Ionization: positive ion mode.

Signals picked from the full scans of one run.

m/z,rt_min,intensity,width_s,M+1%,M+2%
141.964,0.41,2.1e2,7,-,-
158.966,0.57,1.5e2,8,-,-
112.009,0.70,3.5e2,4,-,-
151.037,0.70,3.3e2,4,-,-
225.990,0.70,2.9e2,3,-,-
638.890,0.70,1.2e2,3,-,-
641.868,0.70,9.3e1,4,-,-
642.887,0.70,8.8e1,3,-,-
111.013,0.71,3.5e2,4,-,-
200.976,0.71,3.0e2,4,-,-
382.930,0.71,1.9e2,3,-,-
182.965,0.71,1.6e2,5,-,-
223.991,0.72,7.3e2,4,-,-
128.021,0.72,2.0e2,4,-,-
114.991,0.72,1.3e2,4,-,-
628.700,0.78,5.1e2,3,-,-
526.763,0.78,4.1e2,3,-,-
882.586,0.78,2.4e2,3,-,-
442.801,0.78,2.2e2,3,-,-
610.722,0.78,1.9e2,3,-,-
862.614,0.78,1.8e2,3,-,-
694.691,0.78,1.8e2,3,-,-
696.679,0.78,1.3e2,3,-,-
290.843,0.79,3.9e3,2,-,-
542.732,0.79,3.2e3,4,-,-
206.881,0.79,2.2e3,3,-,-
458.771,0.79,1.9e3,4,-,-
544.732,0.79,1.7e3,3,-,-
122.925,0.79,1.1e3,4,-,-
626.696,0.79,7.9e2,3,-,-
710.660,0.79,6.5e2,3,-,-
964.547,0.79,6.0e2,3,-,-
878.589,0.79,5.7e2,3,-,-
880.581,0.79,5.6e2,2,-,-
794.621,0.79,5.6e2,3,-,-
1048.505,0.79,5.0e2,3,-,-
796.624,0.79,4.6e2,3,-,-
1046.507,0.79,3.7e2,3,-,-
963.550,0.79,3.3e2,3,-,-
374.813,0.79,3.0e2,3,-,-
922.565,0.79,2.8e2,3,-,-
966.547,0.79,2.6e2,3,-,-
1131.459,0.79,2.1e2,3,-,-
274.879,0.79,2.1e2,3,-,-
1173.444,0.79,1.8e2,3,101,-
714.656,0.79,1.4e2,2,-,-
871.600,0.79,1.2e2,2,-,-
292.849,0.79,1.4e3,4,6,-
460.772,0.79,9.2e2,3,-,-
208.888,0.79,8.7e2,3,-,-
543.743,0.79,2.7e2,3,-,-
124.926,0.79,2.3e2,4,-,-
104.106,0.83,3.4e2,2,-,-
212.852,0.83,2.0e2,3,-,-
130.050,0.85,4.9e2,4,12,-
258.112,0.85,1.7e2,3,-,-
102.057,0.85,1.6e2,3,-,-
147.077,0.86,5.5e2,3,-,-
149.066,0.86,1.2e2,3,-,-
138.058,0.90,3.0e2,2,-,-
263.016,0.92,6.6e2,3,-,-
116.069,0.92,5.1e2,3,-,-
193.074,0.92,1.2e2,3,-,-
148.063,0.93,4.3e2,6,-,-
543.134,0.94,1.6e3,2,-,-
382.084,0.94,1.0e3,6,-,-
490.183,0.94,8.4e2,4,-,-
705.191,0.94,5.5e2,2,-,-
363.072,0.94,4.4e2,2,-,-
1047.312,0.94,2.1e2,2,-,-
361.141,0.94,1.8e2,3,-,-
325.112,0.95,1.5e3,3,-,-
145.052,0.95,3.9e2,3,-,-
163.063,0.95,2.6e2,2,-,-
365.106,0.96,5.9e2,4,14,-
712.203,0.96,1.6e2,4,44,-
177.043,0.96,1.2e2,6,-,-
383.082,0.96,7.8e2,6,-,-
723.204,0.96,5.9e2,4,-,-
476.167,0.96,3.2e2,4,-,-
707.228,0.96,2.6e2,5,-,-
1065.313,0.96,1.9e2,5,-,-
738.154,0.97,3.5e2,4,-,-
230.991,1.01,1.2e2,3,-,-
460.209,1.02,1.4e2,4,-,-
118.088,1.02,1.2e2,5,-,-
338.101,1.11,3.8e2,4,-,-
338.104,1.12,3.9e2,9,-,-
185.012,1.13,1.3e2,5,-,-
230.994,1.18,1.2e2,7,-,-
177.041,1.19,1.9e2,3,9,-
118.088,1.28,1.7e2,5,-,-
365.112,1.28,1.1e2,4,-,-
348.070,1.31,2.5e2,3,-,-
161.093,1.31,1.3e2,4,-,-
339.108,1.32,3.5e2,4,-,-
185.011,1.35,2.9e2,5,-,-
242.996,1.37,1.3e2,4,-,-
150.062,1.42,1.7e2,4,-,-
310.090,1.45,9.6e1,4,-,-
308.090,1.46,1.0e3,6,-,-
309.098,1.46,1.7e2,4,-,-
462.977,1.48,2.1e2,3,-,-
143.039,1.48,1.1e2,3,-,-
227.019,1.49,4.0e2,4,-,-
242.990,1.49,3.9e2,3,-,-
113.025,1.49,1.2e2,3,-,-
337.092,1.50,4.6e2,4,-,-
169.018,1.50,2.3e2,4,-,-
437.980,1.51,5.1e2,3,-,-
129.020,1.51,2.8e2,4,-,-
215.019,1.51,2.5e2,5,-,-
158.964,1.73,9.7e1,10,-,-
141.962,1.81,1.1e2,20,-,-
165.058,1.88,1.9e2,2,-,-
407.995,1.89,1.3e2,3,-,-
101.025,1.89,1.9e2,3,-,-
132.103,1.96,3.9e2,3,-,-
132.103,2.05,4.6e2,4,-,-
305.123,2.44,3.3e2,3,-,-
166.085,2.55,5.3e2,3,-,-
120.083,2.55,2.4e2,3,-,-
220.120,2.71,3.2e2,3,-,-
158.965,2.78,1.7e2,64,-,-
158.965,2.98,1.6e2,12,-,-
235.146,3.09,2.7e2,3,-,-
158.962,3.15,1.5e2,6,-,-
188.072,3.20,3.9e2,3,-,-
353.090,3.22,9.9e1,4,-,-
411.089,3.23,1.7e2,3,-,-
177.057,3.37,3.9e2,3,-,-
139.040,3.42,3.3e2,3,-,-
323.073,3.42,1.0e3,4,-,-
623.164,3.42,5.8e2,2,-,-
354.004,3.42,4.4e2,3,-,-
655.103,3.42,1.9e2,3,-,-
177.058,3.55,1.5e2,3,-,-
409.076,3.56,1.0e2,4,-,-
581.150,3.61,3.4e3,3,29,-
158.962,3.64,1.5e2,5,-,-
611.167,3.70,3.4e2,4,-,-
655.194,3.70,3.1e2,4,-,-
582.155,3.80,2.9e3,6,26,-
603.139,3.80,4.0e2,4,-,-
1183.269,3.80,1.4e2,4,-,-
1214.197,3.80,1.4e2,4,-,-
613.145,3.81,2.4e2,6,-,-
608.110,3.81,1.6e2,4,-,-
680.070,3.83,9.1e1,6,-,-
565.154,3.89,3.8e3,3,32,8
612.168,3.93,1.6e3,3,-,-
633.143,3.93,2.4e2,4,-,-
664.073,3.93,1.5e2,4,-,-
566.164,3.98,3.1e2,2,-,-
158.965,3.98,1.8e2,44,-,-
1152.275,4.06,1.6e2,4,-,-
591.615,4.06,1.0e2,3,-,-
566.159,4.07,3.7e3,5,25,5
1129.295,4.07,3.4e2,4,-,-
1151.289,4.07,2.6e2,4,-,-
592.112,4.07,1.5e2,4,-,-
1183.226,4.08,2.2e2,3,-,-
664.086,4.08,1.1e2,4,-,-
587.140,4.08,5.2e2,5,-,-
1035.241,4.11,1.5e2,4,-,-
450.111,4.12,1.5e3,4,-,-
481.100,4.12,9.2e1,3,-,-
951.152,4.13,1.0e2,2,-,-
587.146,4.16,2.5e2,2,-,-
303.146,4.19,9.7e1,4,-,-
464.128,4.24,1.2e3,3,24,-
485.108,4.24,2.5e2,3,-,-
236.184,4.25,3.7e2,3,-,-
947.240,4.25,2.0e2,3,-,-
596.172,4.29,3.8e3,4,27,-
617.152,4.29,5.1e2,4,23,-
648.086,4.29,3.2e2,3,-,-
1243.230,4.29,2.6e2,3,-,-
433.107,4.30,1.0e2,3,-,-
757.201,4.39,2.3e3,3,37,-
757.205,4.40,2.3e3,4,36,-
625.176,4.42,5.0e3,4,31,-
787.214,4.42,2.9e3,3,39,-
535.149,4.45,5.7e2,3,-,-
433.110,4.56,2.4e3,4,-,-
434.119,4.56,6.1e2,4,-,-
757.203,4.58,4.0e2,3,48,-
347.170,4.63,4.1e2,4,-,-
448.133,4.70,1.7e3,3,-,-
915.242,4.70,9.2e2,3,-,-
469.112,4.70,4.3e2,5,21,-
463.124,4.72,1.2e3,4,-,-
801.229,4.85,1.6e3,4,39,-
499.131,4.85,2.2e2,3,-,-
477.133,4.85,3.3e3,3,-,-
975.259,4.85,4.3e2,3,-,-
741.208,4.86,2.7e3,3,37,12
478.144,4.86,1.0e3,4,24,-
493.118,4.87,5.2e3,2,-,-
494.136,4.87,1.9e3,4,26,-
